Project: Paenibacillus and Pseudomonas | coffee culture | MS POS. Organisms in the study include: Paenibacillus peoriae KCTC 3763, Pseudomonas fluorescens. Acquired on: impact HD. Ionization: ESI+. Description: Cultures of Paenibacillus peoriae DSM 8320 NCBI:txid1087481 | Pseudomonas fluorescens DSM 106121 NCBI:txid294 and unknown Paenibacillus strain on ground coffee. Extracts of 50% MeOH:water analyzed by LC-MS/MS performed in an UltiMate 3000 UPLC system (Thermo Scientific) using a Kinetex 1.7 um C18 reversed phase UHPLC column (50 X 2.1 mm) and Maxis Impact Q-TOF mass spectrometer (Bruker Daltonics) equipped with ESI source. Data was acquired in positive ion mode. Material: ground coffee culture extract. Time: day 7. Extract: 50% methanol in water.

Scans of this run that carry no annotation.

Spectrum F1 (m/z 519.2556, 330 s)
strong (>30%): 519.2571
medium (5-30%): 517.3678
weak (<5%): 104.0610 107.9218 120.9457 128.9129 134.9650 140.0284 160.9860 184.0442 195.0612 351.1336 363.1630 437.1955 438.1943 463.2083 475.1969 517.2509

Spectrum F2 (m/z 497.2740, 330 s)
strong (>30%): 497.2727
medium (5-30%): 184.0419 195.0583 268.9703 441.2092 442.2093
weak (<5%): 148.9843 237.0828 309.0996

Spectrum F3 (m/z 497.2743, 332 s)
strong (>30%): 497.2747
medium (5-30%): 195.0594 441.2073 442.2110
weak (<5%): 84.0315 104.0623 104.9486 134.9598 160.9834 175.0031 184.8581 196.0634 235.0326 242.0617 309.1076

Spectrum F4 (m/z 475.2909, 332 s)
strong (>30%): 251.0242 307.0931 363.1598
medium (5-30%): 252.0272 308.0959 364.1606 419.2244 473.3398
weak (<5%): 104.9484 147.0815 174.9827 195.0574

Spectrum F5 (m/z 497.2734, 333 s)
strong (>30%): 497.2754
medium (5-30%): 441.2086 442.2125
weak (<5%): 120.9479 134.9642 163.0034 184.0432 195.0545 309.1003 364.1665 385.1434 443.2167 459.2192 494.3107 495.2506

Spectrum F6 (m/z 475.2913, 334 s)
strong (>30%): 251.0236 307.0923 363.1599
medium (5-30%): 252.0261 308.0956 364.1638 419.2243 473.3360
weak (<5%): 309.1897

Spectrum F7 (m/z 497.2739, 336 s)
strong (>30%): 497.2734
medium (5-30%): 195.0581 441.2082 442.2137
weak (<5%): 134.9656 160.9842 184.0413 186.9636 385.1471 495.2844

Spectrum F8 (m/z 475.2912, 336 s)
strong (>30%): 251.0256 307.0934 363.1595 473.3412
medium (5-30%): 147.0775 186.9664 195.0570 252.0240 268.9773 308.0963 364.1660 365.1605 419.2217
weak (<5%): 134.9662 160.9767 253.0379

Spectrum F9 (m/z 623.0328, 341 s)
strong (>30%): 540.0020 619.4393 620.4415 623.0316
medium (5-30%): 195.0570 331.9402 351.9440 393.9637 413.9645 415.9640 455.9840 475.9893 477.9828 541.0052 558.0127 621.4423
weak (<5%): 268.9746 373.9488 457.9773

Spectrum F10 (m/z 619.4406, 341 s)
strong (>30%): 540.0011 619.4393
medium (5-30%): 195.0587 353.9390 393.9589 413.9648 415.9616 455.9826 475.9840 477.9817 541.0046 558.0123
weak (<5%): 104.9472 228.9582 289.9215 309.9286 331.9342 337.0865 351.9437 354.9246 377.2553 395.9584

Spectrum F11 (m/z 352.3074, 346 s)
strong (>30%): 104.9479 307.2443
medium (5-30%): 72.0291 79.0030 81.0205 90.0437 95.0398 107.0421 119.0426 160.9825 163.0054 186.9654 195.0607 308.2479 350.2646 352.3074
weak (<5%): 88.0288 107.9252 134.9655

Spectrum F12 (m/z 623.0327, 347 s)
strong (>30%): 540.0032 623.0311
medium (5-30%): 195.0595 331.9344 353.9409 393.9597 413.9683 415.9655 455.9809 475.9887 477.9814 541.0072 558.0120 619.4400 620.4445 621.4408
weak (<5%): 287.9282 291.9180 329.9390

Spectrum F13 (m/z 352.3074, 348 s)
strong (>30%): 104.9478 307.2470
medium (5-30%): 72.0294 73.0312 81.0202 90.0433 109.0592 128.9140 163.0060 184.8563 186.9664 189.0288 195.0618 268.9761 308.2498 350.1712 350.2791 352.3119
weak (<5%): 66.9999 106.9198 107.9218 160.9844

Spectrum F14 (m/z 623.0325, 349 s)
strong (>30%): 540.0018 558.0148 623.0331
medium (5-30%): 195.0592 289.9247 331.9358 351.9468 393.9565 413.9672 415.9605 455.9782 475.9875 477.9783 541.0114 559.0092 620.4499
weak (<5%): 125.9505 291.9227 373.9590 457.9835 476.9808 619.4410

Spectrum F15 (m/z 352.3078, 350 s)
strong (>30%): 104.9475 186.9653
medium (5-30%): 66.9998 72.0286 90.0444 95.0397 195.0575 307.2464 308.2491
weak (<5%): 81.0198 120.9460 194.0392

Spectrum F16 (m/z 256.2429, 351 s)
strong (>30%): 256.2421
medium (5-30%): 83.0353 88.0278 102.0474 104.9480 116.0653 175.0041

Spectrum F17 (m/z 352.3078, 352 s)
strong (>30%): 104.9475
medium (5-30%): 72.0277 138.0273 163.0083 184.8574 186.9670 195.0571 307.2460 352.3049
weak (<5%): 67.0020

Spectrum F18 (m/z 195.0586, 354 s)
strong (>30%): 138.0282
medium (5-30%): 83.0111 110.0279 123.0018 139.0306 195.0587

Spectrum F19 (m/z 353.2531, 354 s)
strong (>30%): 104.9481 186.9658
medium (5-30%): 195.0584 307.2452
weak (<5%): 163.0056

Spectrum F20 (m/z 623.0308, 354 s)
strong (>30%): 477.9846 540.0034 623.0315
medium (5-30%): 195.0576 287.9269 331.9405 351.9530 393.9661 413.9688 415.9661 455.9810 475.9871 541.0039 558.0114
weak (<5%): 228.9574 289.9260 309.9363 457.9712

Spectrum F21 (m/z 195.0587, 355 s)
strong (>30%): 138.0284
medium (5-30%): 83.0107 110.0279 123.0021 139.0318 195.0585
weak (<5%): 108.9965

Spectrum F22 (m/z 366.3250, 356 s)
strong (>30%): 307.2458
medium (5-30%): 81.0206 95.0389 109.0565 184.8579 308.2480 366.3247
weak (<5%): 120.9461 128.9141 137.0971

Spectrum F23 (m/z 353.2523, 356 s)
strong (>30%): 104.9473
medium (5-30%): 72.0287 90.0453 186.9660 195.0579 268.9778 307.2490
weak (<5%): 105.9508 121.0587

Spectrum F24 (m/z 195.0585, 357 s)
strong (>30%): 138.0282
medium (5-30%): 83.0107 110.0279 123.0018 139.0314 195.0587
weak (<5%): 108.9961

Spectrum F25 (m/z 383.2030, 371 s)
strong (>30%): 301.1937
medium (5-30%): 104.9473 128.9113 134.9651 160.9841 184.8563 195.0597 302.1934 381.1404
weak (<5%): 185.8606

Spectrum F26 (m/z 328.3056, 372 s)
strong (>30%): 184.8597 283.2449
medium (5-30%): 72.0286 90.0429 104.9487 160.9836 162.9657 185.8612 284.2470 310.2965 328.3083

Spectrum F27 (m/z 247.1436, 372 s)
strong (>30%): 124.0462
medium (5-30%): 83.0112 104.9499 107.9251 125.0506 148.0501

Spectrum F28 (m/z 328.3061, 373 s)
strong (>30%): 184.8599 283.2432
medium (5-30%): 72.0282 90.0435 162.9649 240.2434 284.2454 285.2545 328.3073
weak (<5%): 134.9663 162.0139

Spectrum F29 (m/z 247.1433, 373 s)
strong (>30%): 124.0458 148.0521
medium (5-30%): 80.8980 104.9475 107.0160 149.0549 165.0784 184.8603 245.0837
weak (<5%): 162.8721

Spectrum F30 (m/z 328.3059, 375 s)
strong (>30%): 184.8588 283.2445
medium (5-30%): 72.0283 90.0452 104.9474 109.0579 160.9854 162.9639 284.2492 310.2919

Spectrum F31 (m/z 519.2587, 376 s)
strong (>30%): 519.2551
medium (5-30%): 184.8594 186.9661 195.0599
weak (<5%): 104.9472 120.9479 128.9149 134.9655 160.9839 185.8557 237.0135 399.0627

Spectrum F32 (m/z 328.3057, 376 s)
strong (>30%): 184.8585 283.2437
medium (5-30%): 72.0280 80.8976 90.0412 104.9501 109.0589 162.9660 162.9984 240.2467 284.2469
weak (<5%): 285.2434

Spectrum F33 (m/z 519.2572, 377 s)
strong (>30%): 519.2561
medium (5-30%): 184.8577 195.0585
weak (<5%): 160.9827 163.0023 173.0552 185.8612 186.9686 296.8857 337.0793 517.3691

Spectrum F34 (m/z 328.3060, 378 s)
strong (>30%): 184.8591 283.2437
medium (5-30%): 72.0283 90.0430 104.9477 160.9859 162.9623 185.8581 284.2513 328.3051
weak (<5%): 149.0212 310.2952

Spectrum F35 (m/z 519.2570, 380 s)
strong (>30%): 519.2568
medium (5-30%): 184.8593 185.8595 195.0576
weak (<5%): 104.9464 134.9656 160.9906 162.8730 182.8660 186.9668 268.9803

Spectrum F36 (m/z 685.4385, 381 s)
strong (>30%): 685.4376
medium (5-30%): 184.8569 195.0594 286.7998 346.7743 519.2551 638.4717
weak (<5%): 134.9636 196.0626 284.7948 327.8925

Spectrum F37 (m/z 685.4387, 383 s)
strong (>30%): 685.4386
medium (5-30%): 134.9679 184.8594 195.0567 519.2594 520.2587 658.4705
weak (<5%): 310.8376

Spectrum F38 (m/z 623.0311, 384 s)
strong (>30%): 540.0021 558.0116 580.4312 623.0322
medium (5-30%): 184.8590 185.8569 195.0612 274.9129 289.9255 306.1631 331.9373 333.9285 393.9598 413.9676 414.9689 415.9591 455.9788 475.9903 477.9780 541.0040 559.0143 581.4349

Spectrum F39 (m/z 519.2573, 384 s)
strong (>30%): 519.2557
medium (5-30%): 104.9478 184.8590 186.9659 195.0586
weak (<5%): 120.9470 185.8598 237.0075 479.2643 517.3573 517.4207

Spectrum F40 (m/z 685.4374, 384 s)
strong (>30%): 685.4380
medium (5-30%): 184.8570 195.0640 519.2660 520.2579 653.4591
weak (<5%): 160.9840 266.8719 284.7993 346.7794

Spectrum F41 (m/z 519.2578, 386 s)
strong (>30%): 519.2590
medium (5-30%): 184.8560 186.9656 195.0608
weak (<5%): 107.9252 128.9139 134.9632 138.0306 185.8576 202.8742 260.9450 399.0625 465.1967 479.2551

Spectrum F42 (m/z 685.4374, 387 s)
strong (>30%): 685.4396
medium (5-30%): 184.8603 195.0586 346.7743 519.2544 520.2607
weak (<5%): 134.9672 266.8698

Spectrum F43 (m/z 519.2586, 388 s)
strong (>30%): 519.2548
medium (5-30%): 184.8572
weak (<5%): 104.9473 110.0200 134.9626 184.0420 195.0582 284.7958

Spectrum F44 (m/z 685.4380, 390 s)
strong (>30%): 685.4365
medium (5-30%): 184.8548 519.2565 520.2595
weak (<5%): 160.9845 195.0639 242.8250 266.8681 284.7953 296.8870 346.7756 348.8790 487.2148 683.4531

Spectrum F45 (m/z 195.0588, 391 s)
strong (>30%): 138.0284 195.0587
medium (5-30%): 83.0112 110.0280 123.0020 139.0313
weak (<5%): 108.9961

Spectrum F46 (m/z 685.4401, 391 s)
strong (>30%): 685.4377
medium (5-30%): 184.8581 519.2551
weak (<5%): 160.9832 195.0597 284.7946 346.7745 520.2593 683.4464

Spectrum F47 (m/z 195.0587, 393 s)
strong (>30%): 138.0283
medium (5-30%): 83.0106 110.0279 123.0019 139.0312 195.0584

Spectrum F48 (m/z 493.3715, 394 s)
strong (>30%): 184.8570 493.3701
medium (5-30%): 104.9461 266.8706 329.2296 441.2183
weak (<5%): 185.8603 186.9690 195.0618 330.2372 331.2309

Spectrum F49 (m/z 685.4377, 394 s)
strong (>30%): 685.4388
medium (5-30%): 519.2573
weak (<5%): 184.8581 185.8593 195.0577 223.0802 266.8687 321.1675 346.7718 631.3933 683.2895 683.4448

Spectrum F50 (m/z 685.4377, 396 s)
strong (>30%): 685.4371
medium (5-30%): 184.8591 519.2572
weak (<5%): 64.9243 195.0590 237.0857 267.0980 284.7935 300.7848 346.7726 347.7736 446.7032 520.2657

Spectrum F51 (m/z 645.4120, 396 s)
strong (>30%): 645.4136
medium (5-30%): 184.8573 284.7946 346.7783 365.1643 642.4241 642.9315 643.4310
weak (<5%): 107.9245 185.8595 209.9202

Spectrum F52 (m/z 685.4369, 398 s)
strong (>30%): 685.4365
medium (5-30%): 184.8588 519.2622
weak (<5%): 185.8587 195.0581 284.7939 346.7757 446.7015 520.2631 683.4667

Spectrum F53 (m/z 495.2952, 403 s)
strong (>30%): 495.2945
medium (5-30%): 184.8570 185.8595
weak (<5%): 104.9519 160.0410 162.9634 163.0350 195.0578 200.8351 301.1237 413.2577 414.2590 441.2083 493.2487

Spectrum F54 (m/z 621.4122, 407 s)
strong (>30%): 621.4117
medium (5-30%): 184.8585 475.9868 477.9808 540.0014 558.0136
weak (<5%): 160.9835 189.9328 193.0549 195.0585 284.7978 331.9423 351.9514 353.9279 393.9627 413.9710 415.9601 455.9822 478.9733 541.0184 559.0182 601.1870

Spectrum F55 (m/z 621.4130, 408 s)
strong (>30%): 621.4111
medium (5-30%): 184.8589 455.9806 475.9871 477.9839 540.0012 558.0113
weak (<5%): 107.9228 134.9660 160.9859 195.0554 311.1537 346.7782 351.9525 393.9615 395.9530 413.9681 415.9673 541.0089 619.4450 619.5175

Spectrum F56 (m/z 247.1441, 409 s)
strong (>30%): 124.0461 148.0502
medium (5-30%): 104.9489 107.0128 125.0494 160.9846 162.9637 165.0786 166.9746 178.0932 184.8582

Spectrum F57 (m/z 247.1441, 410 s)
strong (>30%): 124.0469
medium (5-30%): 83.0114 107.0177 125.0508 146.0450 148.0509 162.9618 165.0770 184.8566 185.8569 191.0395

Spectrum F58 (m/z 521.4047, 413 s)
strong (>30%): 519.2564 521.4056
medium (5-30%): 184.8594

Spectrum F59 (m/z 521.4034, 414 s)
strong (>30%): 519.2578 521.4036
medium (5-30%): 184.8585
weak (<5%): 134.9650

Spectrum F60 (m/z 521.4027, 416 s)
strong (>30%): 519.2572 521.4041
medium (5-30%): 184.8574

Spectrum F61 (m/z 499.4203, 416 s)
strong (>30%): 160.0414
medium (5-30%): 161.0446 184.8590 482.3981
weak (<5%): 177.0704 497.2803

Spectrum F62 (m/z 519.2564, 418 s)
strong (>30%): 519.2580
weak (<5%): 104.9477 123.0016 160.9844 182.8653 184.8595 186.9650 235.1058 268.9767 296.8788 357.2634 517.4477

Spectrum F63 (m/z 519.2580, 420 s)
strong (>30%): 519.2557
medium (5-30%): 184.8574
weak (<5%): 104.9493 107.9245 134.9636 137.0173 185.8584 186.9671 196.9600 237.0056 242.8268 284.7944 516.4424 517.3713
